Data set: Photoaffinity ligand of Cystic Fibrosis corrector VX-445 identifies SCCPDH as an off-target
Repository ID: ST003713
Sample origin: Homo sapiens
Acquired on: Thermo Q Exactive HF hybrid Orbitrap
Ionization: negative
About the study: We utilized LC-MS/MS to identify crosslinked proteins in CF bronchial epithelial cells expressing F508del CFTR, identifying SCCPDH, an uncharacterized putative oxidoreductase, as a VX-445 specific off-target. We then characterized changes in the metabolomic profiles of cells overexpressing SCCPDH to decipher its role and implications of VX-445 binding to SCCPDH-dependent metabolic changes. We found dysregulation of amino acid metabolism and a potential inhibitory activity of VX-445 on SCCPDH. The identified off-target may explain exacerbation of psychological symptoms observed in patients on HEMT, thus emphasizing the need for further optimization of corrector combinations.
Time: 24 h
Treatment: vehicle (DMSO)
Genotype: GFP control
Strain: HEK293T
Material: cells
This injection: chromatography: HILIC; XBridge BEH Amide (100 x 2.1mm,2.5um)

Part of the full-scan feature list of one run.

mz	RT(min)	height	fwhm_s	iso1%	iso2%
255.026	3.99	2.9e4	14	-	-
142.992	3.99	2.8e4	19	-	-
209.004	3.99	5.6e4	18	-	-
187.941	3.99	5.1e4	16	-	-
301.012	3.99	3.1e4	18	-	-
330.117	3.99	3.0e4	7	-	-
213.148	4.00	2.0e5	14	15	-
144.102	4.00	7.3e4	6	-	-
273.017	4.00	6.4e4	17	-	-
262.130	4.00	5.3e4	7	-	-
419.032	4.00	3.2e4	18	-	-
211.082	4.00	2.3e4	13	-	-
133.050	4.00	2.4e4	12	-	-
145.050	4.01	3.7e4	13	-	-
98.907	4.01	2.6e4	15	-	-
267.010	4.01	2.5e4	14	-	-
102.056	4.01	3.0e4	4	-	-
451.038	4.01	2.5e4	18	-	-
140.985	4.01	2.4e4	21	-	-
214.033	4.02	5.5e4	5	-	-
305.023	4.02	4.0e4	18	-	-
106.040	4.02	1.0e5	1	-	-
241.010	4.02	7.6e4	16	-	-
258.059	4.02	3.4e4	4	-	-
83.025	4.02	2.4e4	13	-	-
235.926	4.02	4.2e4	83	-	-
84.009	4.02	2.9e4	19	-	-
212.998	4.03	2.4e4	5	-	-
144.991	4.03	8.2e4	17	-	-
230.988	4.03	2.4e4	9	-	-
134.865	4.04	9.9e4	17	-	-
144.041	4.04	5.5e4	15	-	-
152.996	4.04	5.2e4	21	-	-
94.995	4.04	8.6e4	8	-	-
250.995	4.04	3.8e4	45	-	-
218.988	4.04	3.7e4	65	-	-
271.001	4.04	2.7e4	15	-	-
289.012	4.05	2.8e4	24	-	-
128.996	4.05	3.8e4	18	-	-
323.013	4.06	6.3e4	19	-	-
269.005	4.06	2.8e4	17	-	-
369.035	4.06	2.4e4	17	-	-
162.838	4.07	6.4e4	7	-	-
160.841	4.09	6.5e4	7	-	-
146.965	4.12	5.5e4	5	-	-
165.076	4.13	2.8e4	6	-	-
106.041	4.15	6.1e4	1	-	-
383.075	4.15	3.2e4	8	-	-
189.040	4.18	6.5e4	5	-	-
361.093	4.18	3.8e4	7	-	-
407.036	4.19	5.5e4	8	-	-
416.992	4.19	3.3e4	8	-	-
339.049	4.20	2.1e5	8	13	-
565.113	4.20	1.7e5	7	-	-
837.184	4.20	4.1e4	6	-	-
271.070	4.20	2.4e4	5	-	-
104.025	4.20	2.4e4	50	-	-
859.165	4.20	2.5e4	6	33	-
815.201	4.21	4.4e4	6	-	-
539.143	4.21	4.1e4	7	28	-
544.134	4.21	9.0e4	6	17	-
633.101	4.22	5.5e4	7	-	-
334.057	4.22	9.8e4	7	-	-
566.116	4.23	4.0e4	7	-	-
385.055	4.23	3.9e4	7	-	-
106.040	4.24	1.5e5	1	-	-
160.061	4.25	1.9e5	7	8	-
432.130	4.25	5.4e4	3	26	-
542.134	4.25	3.0e4	7	-	-
132.867	4.26	1.5e5	3	-	-
149.045	4.26	2.5e4	9	-	-
187.860	4.27	5.7e4	2	-	-
189.858	4.27	3.6e4	2	-	-
623.072	4.27	3.1e4	3	-	-
329.020	4.27	7.6e4	4	-	-
315.833	4.27	4.2e4	2	-	-
317.830	4.27	2.9e4	1	-	-
601.090	4.28	5.4e4	3	23	33
261.088	4.28	2.6e4	6	-	-
197.801	4.28	3.7e4	3	-	-
581.104	4.29	6.9e4	4	-	-
195.815	4.29	2.9e4	2	-	-
579.108	4.30	2.4e5	4	24	-
213.889	4.30	6.0e4	3	-	-
197.813	4.30	5.7e4	7	-	-
195.816	4.30	4.5e4	7	-	-
215.868	4.30	4.2e4	4	-	-
575.119	4.30	2.6e4	4	-	-
179.840	4.31	1.4e5	3	-	-
215.886	4.31	4.4e4	3	-	-
364.997	4.31	3.6e4	3	-	-
199.799	4.31	2.5e4	3	-	-
196.811	4.31	1.6e5	8	-	-
181.837	4.31	1.4e5	2	-	-
197.803	4.31	6.2e4	4	-	-
197.802	4.31	5.9e4	6	-	-
195.805	4.31	4.6e4	6	-	-
168.077	4.31	4.6e4	3	-	-
195.806	4.31	4.6e4	2	-	-
183.834	4.31	4.1e4	2	-	-
161.849	4.31	4.0e4	2	-	-
127.869	4.31	1.6e5	3	-	-
209.833	4.31	9.9e4	3	-	-
163.846	4.31	3.6e4	4	-	-
129.866	4.31	2.9e4	2	-	-
217.865	4.31	2.4e4	4	-	-
139.019	4.32	1.3e5	9	-	-
297.065	4.32	2.9e4	5	-	-
280.070	4.32	2.7e4	3	-	-
263.889	4.32	2.3e4	4	-	-
96.969	4.32	1.1e5	2	-	-
116.003	4.32	9.6e4	4	-	-
199.035	4.32	3.4e4	4	-	-
150.886	4.32	3.2e4	3	-	-
267.074	4.33	2.5e5	12	-	-
270.065	4.33	2.1e5	11	-	-
303.050	4.33	9.1e4	4	-	-
118.000	4.33	8.6e4	4	-	-
162.835	4.33	4.0e4	3	-	-
197.038	4.33	4.0e4	4	-	-
197.812	4.33	4.8e4	3	-	-
160.837	4.33	3.5e4	4	-	-
162.834	4.33	3.4e4	3	-	-
306.041	4.34	8.3e4	4	-	-
310.039	4.34	6.6e4	4	-	-
382.998	4.34	2.5e4	2	-	-
387.079	4.34	5.4e4	7	-	-
168.836	4.34	5.3e4	2	-	-
305.047	4.34	3.1e4	4	-	-
261.813	4.34	1.1e5	13	-	-
152.883	4.34	3.8e4	4	-	-
463.022	4.35	3.6e4	3	-	-
268.077	4.35	2.9e4	13	-	-
232.931	4.35	2.8e4	3	-	-
174.828	4.35	2.4e4	3	-	-
135.894	4.35	3.9e4	11	-	-
222.903	4.35	2.4e4	2	-	-
163.839	4.36	2.3e5	15	-	-
202.997	4.36	5.2e4	12	-	-
201.040	4.36	4.3e4	3	-	-
288.908	4.36	3.3e4	2	-	-
351.102	4.36	1.1e5	7	-	-
102.056	4.36	8.1e4	5	-	-
399.010	4.36	4.4e4	2	-	-
349.013	4.36	4.3e4	15	-	-
137.873	4.36	3.6e4	14	-	-
204.992	4.36	2.5e4	6	-	-
159.844	4.37	1.7e5	9	-	-
128.996	4.37	3.4e4	3	-	-
136.862	4.37	1.1e5	12	-	-
229.134	4.37	8.0e4	7	-	-
170.833	4.37	7.9e4	14	-	-
331.022	4.37	3.3e4	11	-	-
120.990	4.37	2.5e4	2	-	-
172.831	4.37	2.5e4	11	-	-
495.028	4.37	2.3e4	11	-	-
172.829	4.38	4.8e4	13	-	-
128.034	4.38	3.2e4	4	-	-
212.927	4.38	3.0e4	6	-	-
147.902	4.38	2.4e4	15	-	-
389.076	4.38	2.3e4	4	-	-
134.865	4.38	1.3e5	13	-	-
267.010	4.38	6.7e4	13	-	-
226.048	4.38	5.8e4	4	-	-
299.016	4.38	4.6e4	11	-	-
197.802	4.38	4.0e4	3	-	-
185.038	4.38	3.0e4	1	-	-
191.068	4.38	2.9e4	3	-	-
469.029	4.38	2.6e4	6	-	-
352.105	4.38	2.4e4	4	-	-
134.864	4.38	2.1e5	13	-	-
235.003	4.38	6.4e4	12	-	-
381.019	4.38	3.7e4	16	-	-
136.861	4.38	3.2e4	7	-	-
185.006	4.38	3.0e4	11	-	-
153.000	4.38	2.9e4	11	-	-
297.823	4.38	2.4e4	11	-	-
156.865	4.38	2.3e4	8	-	-
136.891	4.39	8.5e4	11	-	-
317.006	4.39	6.2e4	12	-	-
210.930	4.39	5.4e4	4	-	-
174.946	4.39	5.3e4	3	-	-
174.953	4.39	4.1e4	8	-	-
257.005	4.39	2.7e4	3	-	-
202.802	4.39	2.3e4	6	-	-
363.029	4.39	2.4e4	15	-	-
134.894	4.40	2.2e5	5	-	-
160.837	4.40	5.9e4	4	-	-
285.000	4.40	5.7e4	13	-	-
413.025	4.40	2.5e4	14	-	-
268.901	4.40	2.3e4	8	-	-
236.929	4.40	3.4e4	7	-	-
323.107	4.40	3.3e4	5	-	-
123.901	4.40	2.7e4	16	-	-
232.924	4.40	2.4e4	8	-	-
384.994	4.40	2.3e4	8	-	-
209.934	4.41	2.3e4	8	-	-
187.072	4.41	8.0e4	4	-	-
252.994	4.41	5.4e4	13	-	-
210.931	4.41	5.4e4	7	-	-
